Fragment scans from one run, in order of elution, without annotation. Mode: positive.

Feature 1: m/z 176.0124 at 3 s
63.005(5)
72.989(4)
78.999(28)
88.982(4)
97.008(100)
106.992(80)
116.976(41)
120.023(2)
125.002(44)
130.007(5)
134.986(4)
143.012(2)
148.017(7)
152.996(4)
158.001(3)
176.012(3)

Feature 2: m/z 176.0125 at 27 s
63.005(5)
72.988(4)
78.999(26)
88.982(3)
97.008(100)
106.992(73)
116.976(39)
120.023(2)
125.002(44)
126.005(1)
130.007(5)
134.986(4)
143.012(2)
148.017(7)
152.996(4)
158.001(3)
176.011(3)

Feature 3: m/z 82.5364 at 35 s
59.001(5)
60.999(1)
71.032(26)
79.007(1)
80.036(100)
81.035(14)

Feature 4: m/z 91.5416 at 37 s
59.001(6)
60.025(1)
62.027(5)
69.029(2)
71.032(56)
72.030(4)
77.010(4)
80.036(100)
81.035(9)
82.015(9)
83.040(1)
89.041(11)

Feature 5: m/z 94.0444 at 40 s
59.001(26)
60.003(3)
71.031(23)
77.010(41)
78.035(5)
80.036(100)
82.016(4)
85.046(2)
87.044(2)
89.041(52)
94.047(7)

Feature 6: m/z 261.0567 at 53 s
80.949(100)
84.961(32)
121.007(23)
130.008(41)
136.921(34)
137.028(20)
139.019(28)
142.938(33)
148.017(43)
157.033(19)
161.028(29)
164.920(55)
175.042(17)
190.952(20)
192.974(21)
194.973(19)
196.960(17)
202.959(21)
203.124(17)
205.055(48)
208.962(27)
210.988(27)
212.931(22)
212.985(25)
218.946(19)
220.971(59)
223.064(54)
224.935(20)
229.032(24)
230.943(16)
238.982(25)
241.074(48)
242.032(17)
243.028(46)
259.041(40)
261.056(57)

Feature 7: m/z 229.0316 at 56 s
55.938(26)
84.960(17)
97.008(13)
97.969(17)
100.932(11)
105.936(18)
108.958(11)
113.964(20)
118.942(24)
120.023(10)
123.946(16)
125.002(18)
128.950(38)
130.007(51)
131.974(21)
136.921(11)
138.990(30)
141.956(17)
145.928(24)
146.961(47)
148.017(87)
153.955(30)
154.962(27)
159.968(28)
162.007(15)
163.938(48)
172.941(11)
176.973(15)
177.978(13)
181.949(100)
184.968(20)
185.968(23)
186.967(17)
205.016(29)
210.944(14)
210.988(16)

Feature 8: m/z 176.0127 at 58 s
56.969(2)
63.005(3)
72.988(4)
78.999(26)
86.019(1)
88.982(4)
97.008(100)
99.013(1)
105.004(1)
106.992(94)
110.008(4)
115.018(1)
116.976(48)
118.034(3)
120.023(4)
123.013(3)
125.002(63)
126.005(1)
128.019(4)
130.007(8)
132.997(1)
134.986(5)
143.012(5)
146.029(7)
148.017(13)
151.008(1)
152.996(6)
158.002(4)
176.012(4)

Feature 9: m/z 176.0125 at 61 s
63.005(3)
72.989(4)
78.999(23)
88.982(4)
97.008(100)
105.004(2)
106.992(81)
110.009(3)
115.018(1)
116.976(42)
118.035(2)
120.024(3)
123.014(3)
125.002(57)
128.019(3)
130.007(5)
134.986(3)
143.013(4)
146.029(5)
148.018(11)
151.008(1)
152.996(5)
158.002(2)
176.012(4)

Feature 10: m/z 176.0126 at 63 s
56.968(2)
63.005(4)
72.988(4)
78.999(23)
86.019(1)
88.983(4)
97.008(100)
105.004(1)
106.992(88)
110.008(3)
112.006(1)
116.976(52)
118.035(2)
120.023(2)
123.013(2)
125.002(57)
126.006(1)
128.019(3)
130.008(6)
134.986(4)
143.013(4)
146.029(4)
148.017(11)
152.997(6)
158.001(4)
176.012(4)

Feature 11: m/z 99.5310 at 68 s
56.968(21)
60.048(75)
61.043(6)
80.974(9)
83.087(9)
97.008(100)

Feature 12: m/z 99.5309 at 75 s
56.968(23)
60.048(71)
69.036(8)
80.974(10)
84.082(4)
97.009(100)

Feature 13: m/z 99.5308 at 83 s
55.057(8)
56.969(26)
59.052(24)
60.048(40)
64.929(4)
80.974(8)
82.990(6)
97.008(100)
98.014(5)

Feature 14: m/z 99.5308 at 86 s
56.968(16)
58.032(5)
60.047(57)
70.068(3)
78.999(6)
81.002(3)
92.986(3)
97.008(100)

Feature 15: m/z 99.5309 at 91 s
56.968(25)
59.053(19)
60.048(36)
74.978(4)
80.975(11)
97.008(100)

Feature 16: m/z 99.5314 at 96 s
56.969(18)
59.052(23)
60.048(39)
71.063(4)
80.976(8)
97.008(100)

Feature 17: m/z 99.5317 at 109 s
56.968(20)
59.053(26)
60.048(76)
62.933(6)
69.036(6)
71.052(5)
80.974(6)
90.989(3)
97.008(100)

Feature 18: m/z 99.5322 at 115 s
55.058(10)
56.969(28)
58.032(4)
59.053(14)
60.048(27)
78.999(7)
88.024(5)
97.008(100)

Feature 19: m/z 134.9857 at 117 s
45.039(2)
56.968(100)
60.961(2)
66.047(1)
70.068(1)
71.031(16)
72.030(4)
74.977(6)
80.036(57)
81.035(11)
83.039(7)
84.960(1)
86.019(2)
89.041(31)
90.040(4)
92.044(7)
94.046(11)
97.008(4)
98.958(2)
100.024(1)
103.050(2)
105.070(1)
110.997(2)
114.972(2)
116.966(5)
120.024(3)
122.019(2)

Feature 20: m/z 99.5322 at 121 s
56.969(13)
60.048(35)
80.975(12)
97.009(100)

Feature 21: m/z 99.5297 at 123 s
55.059(4)
56.968(13)
60.048(28)
64.929(3)
80.035(3)
80.976(3)
97.008(100)

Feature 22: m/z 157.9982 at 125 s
56.968(100)
57.073(5)
58.068(42)
72.938(4)
74.977(4)
80.946(5)
84.961(67)
90.948(4)
97.008(38)
97.969(9)
99.004(3)
102.971(12)
104.031(6)
105.039(3)
106.993(18)
108.958(5)
110.996(4)
113.036(8)
113.964(4)
114.026(2)
116.002(4)
116.069(2)
116.975(8)
120.981(12)
123.116(2)
125.001(23)
125.958(3)
126.968(10)
128.984(3)
130.981(22)
131.974(5)
134.012(8)
138.990(81)
139.980(2)
148.017(3)
149.983(4)

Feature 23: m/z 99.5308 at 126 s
56.969(10)
59.053(11)
69.034(4)
78.998(3)
80.975(5)
97.008(100)

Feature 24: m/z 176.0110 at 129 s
56.968(1)
63.005(5)
72.988(4)
78.999(28)
86.020(1)
88.982(4)
97.008(100)
106.992(76)
116.976(38)
120.023(2)
125.002(42)
130.007(5)
134.986(3)
143.012(2)
148.017(7)
152.996(4)
158.002(3)
176.011(3)

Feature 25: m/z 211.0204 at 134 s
56.969(3)
84.961(95)
102.971(10)
116.965(5)
120.980(17)
125.986(16)
133.007(2)
136.922(3)
138.990(100)
139.979(2)
143.996(11)
145.006(5)
146.960(3)
150.014(5)
150.974(5)
154.931(3)
157.000(5)
158.970(6)
162.006(30)
163.018(9)
164.982(4)
165.013(4)
166.985(3)
167.975(3)
168.972(5)
174.983(5)
176.979(13)
184.968(5)
185.968(7)
186.963(5)
188.971(2)
190.951(3)
194.988(9)
202.979(3)
204.973(3)
208.964(6)

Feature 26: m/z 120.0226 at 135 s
56.968(7)
58.068(2)
59.075(1)
60.990(2)
78.998(7)
84.961(4)
88.024(16)
97.008(100)
99.003(1)
102.014(11)
104.009(1)
115.017(3)
118.033(2)
118.085(2)
120.023(31)

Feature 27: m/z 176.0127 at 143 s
56.968(1)
63.005(5)
72.988(4)
78.999(28)
86.019(1)
88.982(4)
97.008(100)
106.992(86)
116.976(47)
120.024(2)
125.002(47)
130.007(5)
134.986(3)
143.013(2)
148.018(7)
152.997(4)
158.001(3)
176.013(3)

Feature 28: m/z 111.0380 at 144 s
56.968(100)
67.056(2)
71.031(1)
74.977(5)
87.005(6)
88.024(3)
92.988(5)
96.010(10)
97.029(10)
99.948(2)
108.957(4)

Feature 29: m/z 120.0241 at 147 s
56.968(8)
60.048(2)
60.990(2)
78.999(7)
82.015(1)
88.024(13)
95.019(2)
97.008(100)
99.004(1)
102.013(9)
103.055(1)
115.018(2)
118.086(2)
120.023(29)

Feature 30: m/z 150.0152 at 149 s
45.039(2)
56.968(13)
71.954(2)
78.000(4)
78.999(20)
80.994(11)
86.019(4)
87.005(14)
88.015(19)
88.983(10)
90.978(8)
93.021(4)
96.010(20)
97.008(100)
97.029(9)
99.004(40)
102.013(3)
104.009(15)
105.015(5)
106.014(3)
106.034(2)
106.992(5)
113.964(10)
117.013(8)
118.983(2)
120.023(10)
122.018(57)
123.013(7)
125.002(10)
126.997(4)
130.007(5)
132.003(9)
140.029(3)
145.008(4)
148.017(5)
150.013(19)

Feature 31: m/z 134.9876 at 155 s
56.968(100)
58.964(1)
60.961(3)
71.032(20)
74.977(5)
80.036(69)
81.035(7)
82.016(2)
83.040(6)
87.043(2)
88.025(2)
89.041(36)
90.039(2)
91.057(1)
94.046(14)
95.018(1)
95.046(2)
97.008(8)
97.991(2)
99.005(2)
101.051(2)
103.051(4)
105.070(1)
108.958(2)
110.995(5)
115.059(2)
116.966(9)
118.035(3)
120.024(2)

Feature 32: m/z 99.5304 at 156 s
46.069(3)
56.968(14)
59.052(5)
60.048(32)
62.931(3)
70.054(3)
80.975(6)
97.008(100)

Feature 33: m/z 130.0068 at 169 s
56.968(57)
60.049(1)
68.996(3)
71.051(2)
72.939(5)
74.978(4)
78.000(10)
79.020(4)
81.940(2)
85.066(2)
87.005(46)
88.024(45)
90.949(3)
94.012(2)
95.012(12)
96.010(100)
97.029(57)
104.008(2)
105.014(16)
106.034(4)
110.019(2)
111.968(3)
113.963(33)
115.942(1)
120.024(3)
122.964(9)
126.968(10)

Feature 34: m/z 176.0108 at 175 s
56.969(1)
60.989(2)
63.005(6)
72.988(4)
78.999(30)
86.019(1)
88.982(4)
97.008(100)
106.992(85)
116.976(42)
120.024(2)
125.002(45)
130.007(6)
134.986(3)
143.012(2)
148.018(7)
152.996(4)
158.002(3)
176.012(3)

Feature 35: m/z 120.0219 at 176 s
56.968(9)
58.069(1)
59.076(3)
60.990(5)
78.999(7)
88.024(14)
95.019(2)
97.008(100)
99.003(1)
102.013(11)
115.017(3)
118.034(2)
120.023(29)

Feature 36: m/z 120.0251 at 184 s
56.968(8)
59.076(1)
60.990(2)
78.999(5)
88.024(8)
95.020(1)
97.008(100)
99.003(1)
102.013(9)
115.018(3)
118.035(2)
120.023(34)

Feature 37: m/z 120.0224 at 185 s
56.968(8)
60.047(2)
60.990(4)
62.931(1)
78.998(5)
84.961(3)
88.024(12)
95.020(1)
97.008(100)
99.004(1)
102.013(11)
104.008(1)
115.017(2)
118.034(2)
120.023(33)

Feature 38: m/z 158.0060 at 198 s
45.039(4)
56.969(79)
58.068(26)
60.047(3)
72.938(3)
74.978(8)
78.999(4)
84.961(100)
90.949(5)
95.086(5)
97.008(44)
97.991(6)
98.985(4)
102.091(3)
102.970(16)
105.039(5)
106.993(14)
108.959(7)
110.996(5)
112.971(6)
113.036(8)
114.044(6)
116.976(11)
120.980(14)
122.041(3)
123.116(4)
125.002(29)
126.968(8)
130.981(25)
131.972(9)
134.012(11)
135.049(3)
138.991(90)
139.995(4)
140.978(4)
143.013(4)

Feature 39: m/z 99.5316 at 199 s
56.968(14)
59.053(24)
60.048(33)
60.989(4)
79.000(3)
80.974(3)
88.011(3)
97.008(100)

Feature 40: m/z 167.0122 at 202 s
80.946(32)
84.961(100)
88.015(33)
93.985(7)
97.008(37)
98.955(17)
99.004(39)
102.970(18)
104.008(31)
106.993(8)
111.023(11)
111.995(26)
114.971(12)
115.969(9)
116.966(84)
117.014(13)
118.035(22)
120.980(22)
121.967(10)
122.019(78)
123.013(17)
125.002(11)
126.950(10)
126.997(11)
128.019(22)
132.003(55)
134.976(15)
138.990(94)
139.981(39)
142.963(7)
143.962(7)
144.960(41)
146.029(47)
148.017(16)
150.013(87)
154.968(12)

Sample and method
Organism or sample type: Taonia atomaria
MS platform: LCMS-qTOF
Study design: Surface metabolites of the brown alga Taonia atomaria were extracted by a brief methanol dip as part of the EMBRC-France EMPREINTES project.
Preparation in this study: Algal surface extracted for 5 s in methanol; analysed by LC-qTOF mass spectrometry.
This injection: extract: methanol, 5 s surface dip; material: algal surface extract
Data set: Taonia atomaria EMPREINTES project
Repository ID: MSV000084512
